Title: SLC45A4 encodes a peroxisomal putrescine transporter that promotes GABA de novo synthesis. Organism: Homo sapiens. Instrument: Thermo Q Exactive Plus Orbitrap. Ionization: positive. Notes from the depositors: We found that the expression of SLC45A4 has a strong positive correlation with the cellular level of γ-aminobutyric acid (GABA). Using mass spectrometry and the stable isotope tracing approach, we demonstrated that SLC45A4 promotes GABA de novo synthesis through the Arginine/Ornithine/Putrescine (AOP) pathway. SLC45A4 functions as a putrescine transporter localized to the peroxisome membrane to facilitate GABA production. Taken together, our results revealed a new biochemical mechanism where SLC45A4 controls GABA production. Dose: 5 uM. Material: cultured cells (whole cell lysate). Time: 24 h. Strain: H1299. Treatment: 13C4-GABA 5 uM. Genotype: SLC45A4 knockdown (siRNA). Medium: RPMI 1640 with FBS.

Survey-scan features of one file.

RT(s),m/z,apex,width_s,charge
373,276.831,3.5e5,11,-
374,237.978,2.1e6,21,1
374,231.099,6.5e5,16,1
374,160.901,4.9e5,17,-
375,203.094,6.3e6,6,1
375,202.087,3.7e5,6,-
377,164.132,9.1e5,3,-
378,165.138,1.8e7,7,1
379,136.104,6.5e5,10,1
381,203.223,8.8e5,33,-
385,354.941,3.2e5,13,1
386,158.012,8.4e5,16,1
386,297.990,5.3e5,11,1
386,158.025,3.6e5,6,-
386,118.086,3.2e5,14,-
386,144.982,2.8e5,14,-
387,195.122,4.8e5,11,1
387,193.143,3.3e5,14,1
387,251.185,3.0e5,13,-
387,339.017,2.9e5,11,1
387,146.117,2.9e5,15,1
387,120.070,2.6e7,5,1
387,121.073,5.7e5,5,-
387,119.066,4.5e5,5,-
387,151.096,4.3e5,11,1
388,163.075,2.7e5,16,1
389,278.955,8.0e5,3,1
389,338.967,2.8e5,4,-
389,78.956,4.5e5,4,-
389,198.989,3.0e5,4,-
390,360.958,3.0e5,3,-
390,420.969,2.8e5,3,1
390,222.005,5.8e6,6,1
390,144.927,1.5e6,3,-
390,206.027,1.1e6,4,1
390,89.108,6.8e5,8,-
390,72.081,3.6e5,6,-
390,273.167,3.0e5,6,-
390,120.966,1.8e6,4,-
390,173.078,1.0e6,4,1
390,142.051,9.5e5,3,-
390,168.946,9.2e5,3,-
390,302.973,8.0e5,3,1
390,215.125,7.3e5,4,1
390,296.918,3.5e5,3,-
390,318.900,2.9e5,2,-
391,202.969,3.0e6,4,1
391,247.003,2.1e6,21,-
391,234.917,7.3e5,3,-
391,261.109,6.9e5,3,1
391,217.104,6.1e5,4,-
391,242.961,5.9e5,4,-
391,365.135,4.0e5,4,-
391,274.910,3.1e5,2,-
391,308.933,4.5e5,4,-
391,330.008,3.3e5,20,-
391,164.033,7.1e5,2,-
391,316.920,6.5e5,3,-
392,284.972,3.4e6,6,1
392,270.956,3.0e5,5,-
392,366.975,1.4e6,7,-
392,509.993,2.8e5,16,-
393,530.980,4.0e5,7,-
393,603.930,3.6e5,3,2
393,726.934,6.9e5,11,-
393,448.978,6.7e5,7,1
393,468.946,3.9e5,12,-
394,531.960,4.2e5,9,2
394,580.471,7.3e5,9,-
394,642.983,6.7e5,8,-
394,674.454,4.5e5,4,-
394,561.483,3.3e5,6,-
394,376.966,2.9e5,12,-
394,228.021,1.2e6,11,-
394,390.993,6.2e5,12,-
394,564.980,5.2e5,11,-
394,770.960,5.0e5,8,-
394,568.976,2.8e5,9,-
395,620.970,7.0e6,10,-
395,582.994,2.5e6,8,-
395,579.969,2.4e6,9,-
395,661.972,1.9e6,9,1
395,105.042,1.2e6,7,-
395,590.993,1.2e6,14,-
395,599.014,7.5e5,7,-
395,240.967,6.8e5,11,-
395,829.002,6.4e5,7,-
395,606.955,6.3e5,10,-
395,688.958,5.9e5,9,-
395,895.999,4.9e5,5,-
395,736.967,4.8e5,5,-
395,568.993,4.8e5,7,-
395,911.004,4.6e5,6,-
395,687.984,3.9e5,8,-
395,795.008,3.2e5,5,-
395,105.026,3.2e5,4,-
395,728.985,3.1e5,8,-
395,490.959,2.9e5,9,-
395,173.983,2.8e5,12,-
395,602.484,2.7e5,7,-
395,270.001,1.7e7,11,-
395,418.988,5.4e6,9,-
395,500.991,3.5e6,9,-
395,690.992,2.2e6,7,1
395,188.999,2.0e6,12,-
395,664.997,1.8e6,8,-
395,762.018,1.4e6,7,1
395,517.011,1.2e6,8,1
395,844.021,8.8e5,7,-
395,519.980,7.8e5,9,2
395,785.980,7.0e5,9,-
395,867.480,3.3e5,6,-
395,949.984,3.3e5,6,-
395,797.457,3.0e5,3,-
395,847.990,2.9e5,6,-
395,855.499,2.8e5,7,-
395,960.961,4.0e5,6,-
395,575.015,3.5e5,14,-
396,172.979,6.5e6,13,-
396,601.982,7.5e5,7,-
396,854.998,6.7e5,5,-
396,679.514,5.5e5,5,-
396,907.980,5.2e5,6,-
396,631.003,3.8e5,5,2
396,838.458,3.1e5,6,-
396,186.995,2.4e8,13,1
396,784.976,3.7e6,9,-
396,271.002,3.0e6,11,1
396,649.991,2.8e6,7,2
396,866.978,2.5e6,9,-
396,568.490,1.7e6,8,1
396,720.013,1.1e6,5,-
396,691.494,8.1e5,7,-
396,837.958,6.4e5,8,-
396,419.991,6.3e5,9,-
396,613.963,4.6e5,6,-
396,301.140,4.5e5,17,1
396,720.515,4.5e5,5,-
396,672.004,4.0e5,4,-
396,256.987,3.7e5,9,-
396,814.498,3.7e5,6,-
396,845.022,3.2e5,4,-
396,937.000,2.8e5,6,-
396,104.993,2.7e8,14,1
396,433.004,6.4e7,9,1
396,515.007,3.8e7,9,1
396,679.012,1.2e7,8,1
396,336.985,7.6e6,10,1
396,761.015,6.6e6,7,-
396,90.977,5.1e6,13,-
396,843.017,3.9e6,7,-
396,608.990,3.5e6,7,1
396,731.994,1.7e6,7,1
396,948.981,1.5e6,7,-
396,743.974,1.3e6,8,1
396,485.986,1.3e6,8,2
396,255.986,1.2e6,10,-
396,638.011,1.1e6,6,1
396,560.981,1.1e6,7,-
396,813.996,1.1e6,6,-
396,825.977,9.1e5,7,-
396,539.469,7.2e5,10,-
396,732.496,7.1e5,6,2
396,724.986,5.3e5,5,-
396,501.995,4.6e5,7,-
396,777.967,2.8e5,8,-
396,837.000,2.7e5,10,-
396,754.007,2.7e5,6,-
397,526.987,5.7e6,8,1
397,772.995,1.2e6,7,2
397,598.988,7.5e5,11,-
397,802.016,7.1e5,4,-
397,524.952,6.1e5,11,-
397,457.969,5.9e5,10,-
397,472.996,5.4e5,12,-
397,878.959,4.7e5,7,-
397,713.005,4.1e5,6,-
397,583.997,3.8e5,7,1
397,989.981,3.8e5,4,-
397,852.963,3.1e5,9,-
397,268.998,2.4e8,11,-
397,351.001,1.0e8,10,1
397,597.009,2.1e7,8,1
397,292.959,1.9e7,15,1
397,567.989,5.6e6,8,-
397,702.973,5.4e6,9,1
397,925.020,1.9e6,7,1
397,609.491,1.1e6,7,2
397,746.999,9.6e5,7,1
397,672.995,7.9e5,12,1
397,683.985,5.9e5,4,-
397,556.008,4.2e5,6,-
397,761.516,3.8e5,5,-
397,884.018,3.6e5,5,-
397,502.971,3.6e5,14,-
397,806.988,3.3e5,6,-
397,597.511,3.2e5,6,-
397,590.001,3.1e5,3,-
397,818.969,2.9e5,5,-
397,254.982,2.1e7,11,-
